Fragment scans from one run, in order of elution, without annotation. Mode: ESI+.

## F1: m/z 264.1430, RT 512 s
mz	relative abundance
207.034	999
208.031	189
221.116	535
221.128	353
222.128	490
234.130	233
235.138	282
236.135	180
249.143	421
249.155	584

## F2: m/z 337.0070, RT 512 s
mz	relative abundance
149.064	633
165.090	420
193.119	465
262.168	359
263.163	732
277.170	503
277.186	762
281.055	393
291.190	999
310.110	389

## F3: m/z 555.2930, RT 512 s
mz	relative abundance
158.024	500
177.163	566
200.103	999
252.199	322
311.141	377
329.392	277
332.130	277
431.727	744
467.227	289
495.286	433

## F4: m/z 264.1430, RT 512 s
mz	relative abundance
163.117	159
207.031	483
208.114	152
221.122	999
222.131	580
234.121	211
235.129	208
236.154	254
249.148	210
250.155	369

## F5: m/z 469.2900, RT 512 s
mz	relative abundance
127.040	54
136.926	77
159.120	80
171.068	159
200.198	58
259.118	999
260.123	98
261.135	92
305.101	151
305.115	297

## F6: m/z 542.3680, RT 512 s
mz	relative abundance
101.061	999
102.065	84
102.072	107
171.112	50
255.168	69
303.167	48
456.279	47
524.278	66
525.272	72
542.375	75

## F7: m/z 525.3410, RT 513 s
mz	relative abundance
101.060	999
109.074	50
182.125	116
270.228	76
279.185	52
284.158	112
368.235	62
399.194	64
427.221	81
525.338	72

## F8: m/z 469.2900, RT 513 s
mz	relative abundance
259.115	999
259.128	275
260.130	85
261.142	70
305.102	116
305.115	241
305.992	74
306.117	86
388.179	87
433.242	70

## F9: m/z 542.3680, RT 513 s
mz	relative abundance
101.061	999
102.067	116
159.104	40
217.140	62
233.184	48
310.229	43
334.205	43
344.274	50
460.160	70
474.294	85

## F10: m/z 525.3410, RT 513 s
mz	relative abundance
101.060	999
101.066	291
214.143	67
219.031	83
284.156	184
410.239	83
411.233	58
422.183	66
426.329	92
484.366	79

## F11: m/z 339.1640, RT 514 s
mz	relative abundance
120.082	25
123.043	28
163.115	27
171.127	25
219.175	999
222.175	27
238.145	111
238.158	24
258.146	79
265.189	21

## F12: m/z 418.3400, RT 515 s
mz	relative abundance
149.098	28
203.104	66
209.079	31
219.176	999
249.151	28
277.151	54
302.184	35
319.265	25
319.284	26
336.142	31

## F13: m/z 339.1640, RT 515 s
mz	relative abundance
219.175	999
222.171	69
240.135	54
251.156	49
254.203	47
257.212	48
258.142	67
258.157	80
279.184	50
293.212	50

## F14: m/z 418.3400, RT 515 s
mz	relative abundance
219.174	999
219.184	462
231.098	134
231.114	249
263.130	269
302.172	194
302.181	319
320.194	137
337.117	117
359.308	117

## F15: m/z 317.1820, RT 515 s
mz	relative abundance
145.103	391
147.118	135
159.118	402
171.117	109
197.138	126
215.142	160
229.196	106
243.214	198
253.200	169
271.207	999

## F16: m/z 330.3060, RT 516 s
mz	relative abundance
88.077	304
102.091	89
102.098	52
106.088	382
270.187	55
312.327	999
313.330	105
313.344	64

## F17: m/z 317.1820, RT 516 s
mz	relative abundance
131.086	122
145.103	614
159.119	380
163.113	180
171.123	134
215.151	114
243.213	395
253.195	164
271.206	999
272.216	180

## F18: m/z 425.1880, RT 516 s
mz	relative abundance
110.032	230
110.044	105
123.043	162
138.063	113
138.070	74
210.088	744
211.090	138
343.135	999
344.135	81
344.147	74

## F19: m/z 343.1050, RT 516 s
mz	relative abundance
105.034	330
105.040	396
131.049	328
159.044	999
159.054	486
191.145	190
195.123	221
241.123	842
303.176	275
326.287	382

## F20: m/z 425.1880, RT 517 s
mz	relative abundance
110.033	148
110.041	75
123.042	62
123.050	41
138.066	116
210.088	553
239.133	44
343.133	999
344.134	119
344.151	48

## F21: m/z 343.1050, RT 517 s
mz	relative abundance
105.030	200
105.038	402
135.119	251
159.044	999
160.053	210
191.142	192
195.118	236
223.109	295
241.123	295
271.206	370

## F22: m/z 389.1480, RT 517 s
mz	relative abundance
107.052	88
135.081	999
136.084	58
196.083	39
196.093	71
251.142	38
317.159	52
345.186	618
346.188	117
346.205	76

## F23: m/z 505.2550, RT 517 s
mz	relative abundance
303.158	42
337.108	82
337.122	59
441.261	48
459.266	49
464.251	48
469.258	545
470.268	112
487.268	999
488.264	251

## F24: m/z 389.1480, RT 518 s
mz	relative abundance
107.049	204
115.053	57
119.055	79
135.079	999
135.086	790
196.089	185
317.156	141
330.170	72
345.186	875
346.192	160

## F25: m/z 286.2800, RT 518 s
mz	relative abundance
95.087	921
105.076	822
121.100	724
158.099	674
159.088	686
202.992	705
203.110	666
246.194	999
269.310	647
271.221	764

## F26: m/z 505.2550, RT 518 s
mz	relative abundance
337.117	61
365.204	47
441.266	47
443.276	43
459.272	33
469.255	395
470.262	80
487.267	999
488.276	231
488.298	41

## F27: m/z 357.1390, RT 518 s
mz	relative abundance
135.116	161
177.139	468
187.077	186
217.090	191
231.114	206
296.293	346
296.302	999
312.167	156
336.149	186
339.211	272

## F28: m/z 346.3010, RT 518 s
mz	relative abundance
133.073	75
176.121	120
222.980	73
298.315	999
299.319	192
299.332	83
310.259	186
310.314	79
316.094	71
328.273	77

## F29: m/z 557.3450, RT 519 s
mz	relative abundance
119.092	823
155.106	588
171.074	460
199.895	999
215.088	490
259.111	411
301.077	401
303.151	372
409.320	333
514.141	715

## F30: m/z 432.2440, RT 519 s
mz	relative abundance
71.089	192
98.983	999
237.048	203
247.170	192
341.180	248
370.323	215
381.941	277
382.165	226
415.195	209
415.386	243

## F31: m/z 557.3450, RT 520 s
mz	relative abundance
171.059	999
193.103	567
242.282	469
257.181	382
259.113	518
260.065	542
279.176	456
320.167	481
355.087	456
394.141	481

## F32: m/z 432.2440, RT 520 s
mz	relative abundance
110.086	999
194.101	482
288.151	321
310.102	413
331.237	459
341.205	344
344.202	562
358.285	390
391.193	310
432.242	475

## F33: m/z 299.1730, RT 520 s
mz	relative abundance
133.102	252
155.086	999
159.118	534
169.099	165
173.129	172
183.117	191
197.137	423
211.151	437
253.197	976
254.199	192

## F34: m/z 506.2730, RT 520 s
mz	relative abundance
273.149	111
305.176	514
333.172	182
334.171	92
337.118	96
337.207	300
365.195	999
366.198	203
369.234	110
397.231	82

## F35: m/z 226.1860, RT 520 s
mz	relative abundance
83.087	29
88.076	180
88.084	28
102.091	117
144.139	999
145.142	48

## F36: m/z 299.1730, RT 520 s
mz	relative abundance
100.077	302
131.086	227
133.099	216
155.088	999
159.113	218
159.125	226
169.109	329
197.133	492
211.150	742
253.198	873

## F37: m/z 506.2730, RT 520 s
mz	relative abundance
273.150	112
277.182	125
305.177	617
306.177	189
333.172	310
337.196	161
337.208	248
365.196	999
366.212	146
397.225	164

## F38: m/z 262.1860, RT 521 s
mz	relative abundance
96.090	480
107.089	856
119.087	675
147.112	662
147.123	506
150.134	518
171.124	662
220.104	999
221.117	649
247.151	519

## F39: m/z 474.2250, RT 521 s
mz	relative abundance
151.084	505
193.136	468
204.990	481
295.169	456
329.185	505
343.145	604
351.116	999
352.099	505
363.067	530
394.110	493

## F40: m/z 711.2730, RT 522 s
mz	relative abundance
100.081	156
312.145	191
355.079	122
367.141	617
406.672	317
453.183	639
539.218	339
560.299	222
625.255	999
678.660	161

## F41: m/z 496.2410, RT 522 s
mz	relative abundance
93.077	378
114.095	607
271.152	999
284.176	432
311.153	472
337.241	459
422.289	418
455.249	729
460.896	594
466.666	796

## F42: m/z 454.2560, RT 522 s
mz	relative abundance
117.094	690
197.043	856
207.118	762
218.209	904
229.189	999
269.167	785
372.167	737
394.199	833
413.193	952
426.275	952

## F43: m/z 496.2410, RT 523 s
mz	relative abundance
105.065	595
184.136	659
199.902	574
211.144	553
241.214	638
259.057	616
384.700	659
394.201	595
414.156	999
455.260	595

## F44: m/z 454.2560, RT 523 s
mz	relative abundance
255.139	424
257.119	452
264.180	424
307.046	575
317.152	452
360.085	438
372.247	452
395.207	999
413.145	548
417.281	452

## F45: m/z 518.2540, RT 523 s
mz	relative abundance
221.073	304
223.875	323
335.284	285
377.158	533
385.160	304
395.160	999
396.170	362
492.241	352
500.261	352
509.600	390

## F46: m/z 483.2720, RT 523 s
mz	relative abundance
125.105	78
159.116	83
355.255	117
373.274	147
383.265	77
384.267	69
401.184	119
401.272	999
402.274	420
447.273	116

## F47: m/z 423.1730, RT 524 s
mz	relative abundance
94.080	884
112.113	749
260.171	788
264.119	692
337.199	749
342.205	903
364.184	788
383.190	788
388.282	999
395.172	788

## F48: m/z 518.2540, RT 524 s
mz	relative abundance
169.092	437
226.107	250
308.671	250
377.145	999
383.155	331
395.158	500
457.303	250
501.191	256
501.262	294
501.347	269

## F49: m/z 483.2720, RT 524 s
mz	relative abundance
328.273	40
361.170	68
373.278	83
383.260	70
401.167	52
401.183	117
401.193	39
401.271	999
402.275	210
447.276	46

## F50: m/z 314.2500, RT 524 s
mz	relative abundance
145.060	64
147.076	59
153.074	64
157.068	57
179.069	54
187.113	999
199.114	58
209.132	65
226.132	50
268.041	54

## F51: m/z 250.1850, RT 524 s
mz	relative abundance
93.072	142
121.102	101
221.116	170
221.126	163
222.116	189
222.130	730
235.132	496
235.144	999
236.136	215
236.146	153

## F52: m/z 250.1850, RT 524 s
mz	relative abundance
121.102	85
220.120	192
221.122	195
222.126	411
222.136	208
223.130	158
234.128	82
235.137	999
235.150	291
236.139	108

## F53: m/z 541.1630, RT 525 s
mz	relative abundance
293.120	170
377.161	120
412.047	110
441.799	143
450.714	118
491.713	165
507.288	118
509.160	999
510.160	301
510.191	108

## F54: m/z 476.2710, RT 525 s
mz	relative abundance
97.110	236
237.127	315
319.227	206
353.090	999
353.146	339
392.762	206
394.102	242
394.122	406
395.071	248
458.285	224

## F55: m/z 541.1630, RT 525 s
mz	relative abundance
235.070	356
364.863	405
414.175	478
418.108	356
467.298	324
509.149	396
509.163	999
509.177	336
525.181	380
541.170	499

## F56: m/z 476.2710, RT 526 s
mz	relative abundance
128.074	249
319.255	277
353.087	999
353.142	332
355.085	341
355.098	307
377.133	260
394.108	415
396.120	305
431.136	360

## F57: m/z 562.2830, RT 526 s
mz	relative abundance
265.107	328
362.208	452
379.211	328
418.081	410
453.320	465
456.764	369
473.327	602
496.802	712
499.200	410
543.317	999

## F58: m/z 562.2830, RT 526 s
mz	relative abundance
210.115	714
257.202	517
279.098	714
284.139	517
338.129	642
344.259	482
419.255	731
424.041	660
463.277	999
544.230	696

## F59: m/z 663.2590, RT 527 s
mz	relative abundance
179.108	61
275.226	147
317.160	100
343.132	999
436.152	54
539.193	65
541.118	56
595.220	63
627.339	52
641.797	100

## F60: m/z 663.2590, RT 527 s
mz	relative abundance
140.066	70
343.137	999
343.244	85
344.141	265
407.176	66
446.325	112
490.845	112
565.352	91
577.147	76
623.300	93

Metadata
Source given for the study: cover crops
Preparation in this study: Root exudates analyzed by UPLC coupled to Xevo G2-XS Q-TOF mass spectrometer in fast DDA mode.
Study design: Root exudates of about 19 cover crop species were profiled by untapped LC-MS/MS in data-dependent acquisition mode. Each species has about three replicates, alongside pooled QC and blank samples. The design supports comparing exudate profiles between species.
Material: root exudate
Title: CoverCrop RootExudates LCMS/MS DDA
Tags: cover crops
